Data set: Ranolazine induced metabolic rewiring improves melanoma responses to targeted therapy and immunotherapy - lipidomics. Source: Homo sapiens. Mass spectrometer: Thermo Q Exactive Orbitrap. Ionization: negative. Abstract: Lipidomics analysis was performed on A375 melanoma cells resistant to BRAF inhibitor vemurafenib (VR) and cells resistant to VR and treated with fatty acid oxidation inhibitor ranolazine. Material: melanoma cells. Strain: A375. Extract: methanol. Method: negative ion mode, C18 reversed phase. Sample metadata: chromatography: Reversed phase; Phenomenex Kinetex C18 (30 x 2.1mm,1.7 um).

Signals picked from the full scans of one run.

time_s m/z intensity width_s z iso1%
153 229.1809 4.0e4 7 - -
153 306.2010 3.8e4 16 - -
153 369.1559 3.7e4 6 - -
153 167.0705 2.9e4 28 - -
153 454.1949 1.4e5 13 - -
153 224.0275 9.7e4 4 - -
153 202.9869 7.5e4 5 - -
153 471.3329 5.8e4 11 - -
153 257.1760 4.8e4 33 - -
153 293.1789 4.7e4 10 - -
153 225.1491 4.6e4 19 - -
153 245.1392 4.6e4 7 - -
153 233.1030 2.6e4 8 - -
154 499.3646 1.1e5 4 - -
154 477.2494 6.4e4 19 - -
154 383.3533 6.3e4 12 - -
154 489.2345 5.3e4 6 - -
154 427.3422 4.4e4 2 - -
154 437.3644 4.4e4 7 - -
154 211.0971 4.3e4 6 - -
154 515.2863 4.3e4 7 - -
154 450.1973 4.1e4 6 - -
154 158.9781 3.5e4 5 - -
154 253.1447 2.7e4 10 - -
155 407.2653 1.5e5 15 - -
155 261.0981 4.8e4 7 - -
155 197.1541 4.3e4 38 - -
155 296.2309 2.8e4 5 - -
155 1268.5956 1.3e5 3 2 99
155 256.2308 1.2e5 4 - -
155 425.1862 4.9e4 6 - -
155 340.2937 4.4e4 12 - -
156 431.1944 1.6e5 5 - -
156 353.2103 1.2e5 4 - -
156 254.8056 8.6e4 2 - -
156 433.1910 7.0e4 2 - -
156 903.4639 6.7e4 2 - -
156 447.2231 4.6e4 9 - -
156 301.2020 4.3e4 9 - -
156 135.0441 3.6e4 95 - -
156 315.2538 3.6e4 6 - -
156 526.2522 3.5e4 3 - -
156 313.1920 1.7e5 4 - -
156 419.2395 1.5e5 4 - -
156 432.1922 1.4e5 4 - -
156 255.6586 1.1e5 2 - -
156 615.4579 7.7e4 2 - -
156 469.3893 6.4e4 8 - -
156 361.2474 6.3e4 4 - -
156 483.3693 5.7e4 11 - -
156 353.2695 3.9e4 5 - -
156 339.2165 3.7e4 8 - -
156 413.2208 1.0e5 6 - -
156 553.4841 8.7e4 13 - -
156 250.1448 5.7e4 11 - -
156 373.2241 4.6e4 9 - -
156 405.2234 4.3e4 4 - -
156 496.2403 4.0e4 8 - -
156 471.2239 4.0e4 4 - -
156 229.0716 3.9e4 6 - -
156 628.4130 3.8e4 2 - -
157 388.4845 7.8e4 6 - -
157 389.2353 7.2e4 3 - -
157 333.1555 7.1e4 12 - -
157 427.1986 6.0e4 9 - -
157 315.1892 5.6e4 3 - -
157 239.0924 5.6e4 3 - -
157 503.1267 5.4e4 6 - -
157 269.1034 5.2e4 30 - -
157 517.3014 4.6e4 3 - -
157 441.3227 4.3e4 12 - -
157 474.2862 3.3e4 4 - -
157 387.4326 3.3e4 3 - -
157 191.1071 2.9e4 3 - -
157 389.2497 1.4e5 4 - -
157 720.8971 9.1e4 2 - -
157 355.2650 6.6e4 3 - -
157 513.1976 4.8e4 3 - -
157 494.2241 4.3e4 7 - -
158 509.4213 9.8e4 6 - -
158 479.3739 8.4e4 3 - -
158 239.0774 6.8e4 39 - -
158 391.2624 6.5e4 5 - -
158 669.4592 5.2e4 6 - -
158 353.1985 4.9e4 17 - -
158 283.2727 3.4e4 4 - -
158 143.0450 3.4e4 4 - -
158 136.0756 3.3e4 6 - -
158 160.9729 1.2e5 29 - -
158 159.9779 1.2e5 30 - -
158 366.2267 9.1e4 2 - -
158 187.0605 8.0e4 29 - -
158 389.5011 7.9e4 5 - -
158 540.1696 7.6e4 11 - -
158 303.1449 4.8e4 4 - -
158 369.2641 4.6e4 17 - -
158 506.2270 4.3e4 3 - -
158 427.3424 4.1e4 3 - -
158 525.4169 4.0e4 9 - -
158 345.2278 3.8e4 5 - -
158 383.2437 3.6e4 4 - -
158 266.1516 3.5e4 4 - -
158 381.3013 3.5e4 4 - -
158 505.2646 3.5e4 4 - -
158 227.1955 3.5e4 2 - -
158 159.1017 3.2e4 6 - -
158 485.2769 3.0e4 6 - -
159 409.3318 4.6e4 4 - -
159 383.2078 4.3e4 4 - -
159 363.2025 3.7e4 3 - -
159 293.2492 3.5e4 4 - -
159 211.1700 3.4e4 56 - -
159 339.1815 3.3e4 4 - -
159 211.1084 3.1e4 4 - -
159 491.3593 1.7e5 3 1 25
159 355.3225 7.6e4 5 - -
159 453.3584 6.9e4 14 - -
159 145.0496 5.1e4 11 - -
159 501.4168 4.7e4 4 - -
159 205.6340 4.7e4 3 - -
159 349.2359 4.7e4 2 - -
159 363.2883 4.2e4 2 - -
159 567.4635 4.0e4 11 - -
159 389.3543 3.9e4 4 - -
159 158.1258 3.7e4 139 - -
159 383.1718 3.4e4 4 - -
160 408.2678 4.4e4 8 - -
160 389.3624 4.3e4 3 - -
160 469.3894 4.2e4 2 - -
160 399.0966 4.1e4 2 - -
160 345.1917 4.1e4 6 - -
160 169.1225 3.2e4 14 - -
160 242.1762 1.6e5 4 - -
160 353.3060 1.1e5 17 - -
160 192.8557 8.5e4 32 - -
160 963.5845 6.1e4 5 - -
160 433.2076 4.2e4 6 - -
160 1027.5839 4.1e4 6 - -
160 255.1601 4.0e4 18 - -
160 305.1607 3.3e4 3 - -
161 355.0889 1.1e5 12 - -
161 209.9487 6.4e4 8 - -
161 467.2866 1.4e5 21 - -
161 381.2293 1.2e5 5 - -
161 244.8971 1.1e5 5 - -
161 441.2506 7.1e4 5 - -
161 567.3538 6.3e4 6 - -
161 319.2644 5.9e4 2 - -
161 415.3214 5.6e4 5 - -
161 497.4217 5.5e4 4 - -
162 453.3949 1.5e5 10 1 38
162 217.8778 1.1e5 10 - -
162 216.8800 7.2e4 16 - -
162 367.3214 6.5e4 11 - -
162 481.7491 6.3e4 2 - -
162 375.2939 4.0e4 3 - -
162 219.8751 3.6e4 3 - -
162 340.2940 3.3e4 3 - -
162 144.8652 9.0e4 9 - -
162 467.4110 6.9e4 4 - -
162 421.3696 6.6e4 8 - -
162 467.3380 5.5e4 10 - -
162 469.2448 5.5e4 4 - -
162 395.3173 5.0e4 6 - -
162 533.3524 4.7e4 8 - -
162 405.2130 4.4e4 13 - -
163 163.8394 6.4e4 19 - -
163 429.2492 4.7e4 7 - -
163 195.1021 3.3e4 6 - -
163 271.0825 3.0e4 4 - -
163 357.2800 1.3e5 3 - -
163 481.2471 1.1e5 4 - -
163 417.5571 1.1e5 7 - -
163 400.3068 6.5e4 11 - -
163 202.9869 5.3e4 12 - -
163 239.0924 4.9e4 6 - -
163 534.1828 4.7e4 4 - -
163 443.1924 4.6e4 7 - -
163 197.1178 4.1e4 6 - -
163 324.2244 3.9e4 4 - -
164 424.3885 1.2e5 9 - -
164 443.2434 1.0e5 5 - -
164 297.0474 9.4e4 4 - -
164 771.5209 8.3e4 2 - -
164 534.2610 7.7e4 4 - -
164 341.1609 6.8e4 14 - -
164 297.1532 6.7e4 5 - -
164 397.3687 6.2e4 14 - -
164 447.2188 6.1e4 3 - -
164 1026.5789 6.0e4 9 - -
164 517.2655 5.7e4 9 - -
164 441.2862 5.7e4 6 - -
164 197.0814 5.6e4 23 - -
164 361.2236 5.5e4 7 - -
164 329.1245 5.2e4 32 - -
164 257.2122 5.1e4 15 - -
164 529.1827 5.0e4 5 - -
164 293.1788 4.8e4 3 - -
164 329.1974 4.7e4 14 - -
164 471.2237 4.6e4 4 - -
164 339.1450 4.5e4 11 - -
164 341.1086 3.8e4 8 - -
165 839.4874 1.2e5 3 1 57
165 471.2620 1.1e5 6 - -
165 417.0846 1.1e5 5 - -
165 201.1127 9.0e4 51 - -
165 139.0059 9.0e4 12 - -
165 213.0765 8.6e4 29 - -
165 187.0969 8.2e4 33 - -
165 457.2807 5.6e4 22 - -
165 493.4273 5.5e4 11 - -
165 285.0982 5.5e4 17 - -
165 326.1880 4.9e4 4 - -
165 172.1415 4.8e4 10 - -
165 325.1293 4.8e4 3 - -
165 443.2643 4.7e4 10 - -
165 353.2703 4.4e4 6 - -
165 470.2625 1.5e5 9 - -
165 535.1811 8.3e4 4 - -
165 317.1243 6.7e4 31 - -
165 533.1799 6.0e4 5 - -
165 299.1138 5.9e4 32 - -
165 343.2128 5.8e4 18 - -
165 512.2356 4.6e4 13 - -
165 211.0971 4.6e4 6 - -
165 355.2132 4.2e4 19 - -
165 199.0607 2.9e4 5 - -
166 173.1174 7.3e4 40 - -
166 283.1189 5.7e4 41 - -
166 395.3171 5.2e4 4 - -
166 519.2809 4.7e4 3 - -
166 568.1998 3.6e4 4 - -
166 671.4177 1.2e5 3 1 59
166 1010.5861 1.1e5 4 1 65
166 395.2437 7.7e4 9 - -
166 425.4010 6.5e4 15 - -
166 389.2700 5.3e4 2 - -
166 303.1817 4.8e4 10 - -
166 275.1141 4.1e4 8 - -
166 484.2254 1.1e5 13 - -
166 417.4091 8.9e4 6 - -
166 766.4147 8.4e4 2 - -
166 947.5890 8.0e4 3 - -
166 525.2491 6.6e4 21 - -
166 283.1668 6.2e4 3 - -
166 397.2245 5.5e4 8 - -
166 144.8652 5.4e4 8 - -
166 168.0017 4.1e4 3 - -
166 609.5461 3.8e4 3 - -
167 482.2277 1.0e5 13 - -
167 333.2801 1.0e5 4 - -
167 244.8972 5.2e4 8 - -
167 1371.7852 4.7e4 5 - -
167 497.4226 3.7e4 3 - -
167 250.1448 3.2e4 3 - -
168 447.3839 1.4e5 3 1 32
168 791.4878 6.8e4 3 - -
168 298.2834 4.1e4 2 - -
168 537.4528 3.9e4 5 - -
168 367.3227 3.8e4 3 - -
168 485.2767 3.5e4 4 - -
168 245.8946 1.4e5 10 - -
168 765.9131 8.7e4 5 - -
168 965.5165 7.4e4 5 1 59
168 661.4090 4.8e4 3 - -
168 329.2335 4.7e4 16 - -
168 413.1816 3.6e4 6 - -
168 841.5031 1.8e5 7 - -
168 156.9800 1.7e5 31 - -
168 381.2417 1.2e5 4 - -
168 441.2515 9.6e4 6 - -
168 561.4868 7.7e4 4 - -
168 439.4158 5.2e4 7 - -
168 487.2539 4.6e4 5 - -
168 441.3222 4.5e4 10 - -
168 255.1601 4.1e4 10 - -
168 341.1246 3.4e4 4 - -
168 315.1087 3.2e4 6 - -
168 297.2074 3.2e4 9 - -
168 383.2433 3.2e4 4 - -
169 447.2722 1.2e5 3 - -
169 551.4681 9.4e4 29 - -
169 343.2206 6.7e4 2 - -
169 419.2286 4.6e4 5 - -
169 511.4009 4.0e4 4 - -
169 183.1383 3.2e4 6 - -
169 359.2955 8.6e4 3 - -
169 460.2244 8.2e4 3 - -
169 239.1287 6.2e4 32 - -
169 529.3905 5.6e4 2 - -
169 607.4219 5.5e4 3 - -
169 447.3076 5.0e4 2 - -
169 595.3854 4.7e4 3 - -
169 160.9785 4.2e4 27 - -
169 303.1087 3.9e4 18 - -
170 842.5061 1.1e5 3 - -
170 167.0704 3.6e4 14 - -
170 297.1709 3.5e4 7 - -
170 483.7632 5.9e4 2 - -
170 361.2598 5.4e4 4 - -
170 352.2551 5.4e4 3 - -
170 667.5887 4.8e4 3 - -
170 433.2559 4.2e4 3 - -
170 455.2651 3.7e4 4 - -
170 373.1500 3.6e4 3 - -
170 163.8394 3.6e4 2 - -
171 855.5036 1.6e5 5 1 62
171 159.0653 6.6e4 28 - -
171 251.0597 5.8e4 15 - -
171 399.2755 5.4e4 23 - -
171 409.3689 3.8e4 7 - -
171 417.4178 7.2e4 3 - -
171 557.4792 4.8e4 3 - -
171 197.1177 3.9e4 6 - -
171 843.5184 1.5e5 6 1 65
171 793.5031 7.7e4 8 1 72
171 416.4274 7.3e4 7 - -
171 496.4460 6.7e4 10 - -
171 417.5647 5.7e4 5 - -
171 706.4674 5.5e4 5 - -
171 467.4109 5.1e4 9 - -
171 581.4790 3.5e4 5 - -
172 149.0085 1.8e5 4 - -
172 418.2138 1.1e5 10 - -
172 463.4158 7.1e4 6 - -
172 539.4684 5.6e4 7 - -
172 455.2296 5.2e4 20 - -
172 501.2708 4.0e4 13 - -
172 417.3847 3.8e4 2 - -
173 755.3477 1.6e5 4 - -
173 994.5908 1.1e5 4 - -
173 879.6360 1.1e5 4 1 63
173 931.5961 9.7e4 3 - -
173 756.4825 5.0e4 8 - -
173 743.4881 4.8e4 6 - -
173 187.1333 4.5e4 31 - -
173 531.2808 4.0e4 5 - -
173 369.1555 3.3e4 6 - -
174 831.5031 9.3e4 8 - -
174 335.2961 7.1e4 5 - -
174 731.5351 7.1e4 7 - -
174 509.4572 6.1e4 13 - -
174 211.0972 5.1e4 8 - -
174 770.5034 4.5e4 6 - -
174 413.2545 3.9e4 7 - -
175 614.3587 1.0e5 16 1 45
175 525.2495 4.6e4 10 - -
175 489.2347 3.7e4 8 - -
175 519.2809 3.7e4 10 - -
175 421.3098 1.6e5 3 - -
175 669.6046 1.5e5 3 1 44
175 613.5631 8.1e4 8 - -
175 1324.1530 6.3e4 5 2 90
175 846.5354 5.2e4 4 - -
175 942.4967 4.4e4 3 - -
176 329.2883 8.2e4 12 - -
176 834.5848 6.8e4 5 1 55
176 483.3692 3.6e4 5 - -
176 965.5396 1.5e5 4 1 56
176 769.5036 9.1e4 7 - -
176 375.2935 8.0e4 11 - -
176 323.2956 6.5e4 5 - -
176 771.9319 5.1e4 4 2 129
176 619.4357 5.0e4 3 - -
177 968.5109 8.8e4 4 - -
177 895.5351 7.3e4 3 - -
177 651.5939 4.0e4 3 - -
177 149.0709 3.6e4 3 - -
177 795.5193 8.3e4 6 - -
177 145.0859 4.3e4 10 - -
177 1054.6554 3.9e4 2 - -
178 150.0662 5.1e4 8 - -
178 183.1131 4.1e4 3 - -
178 796.5175 7.5e4 10 - -
178 1080.6685 6.2e4 3 - -
178 167.0817 4.3e4 9 - -
179 671.4661 1.4e5 8 1 58
179 200.8583 8.3e4 9 - -
179 195.1020 4.1e4 13 - -
180 659.5121 1.3e5 4 - -
180 135.8936 1.1e5 4 - -
180 361.2235 6.3e4 11 - -
180 659.4669 6.1e4 5 - -
180 345.2285 5.7e4 16 - -
180 340.3303 5.3e4 6 - -
180 355.2491 4.9e4 5 - -
180 139.0752 4.5e4 3 - -
180 449.2945 1.5e5 20 - -
180 495.4424 1.4e5 18 - -
180 798.5321 1.2e5 7 - -
180 313.2387 1.0e5 70 - -
180 283.1918 8.8e4 73 - -
180 607.5676 8.4e4 13 - -
180 535.4734 7.5e4 13 - -
180 333.1921 6.2e4 9 - -
180 215.1649 5.9e4 33 - -
180 719.5347 5.9e4 7 - -
180 623.5257 5.6e4 7 - -
180 383.2439 5.1e4 8 - -
180 207.1386 5.1e4 10 - -
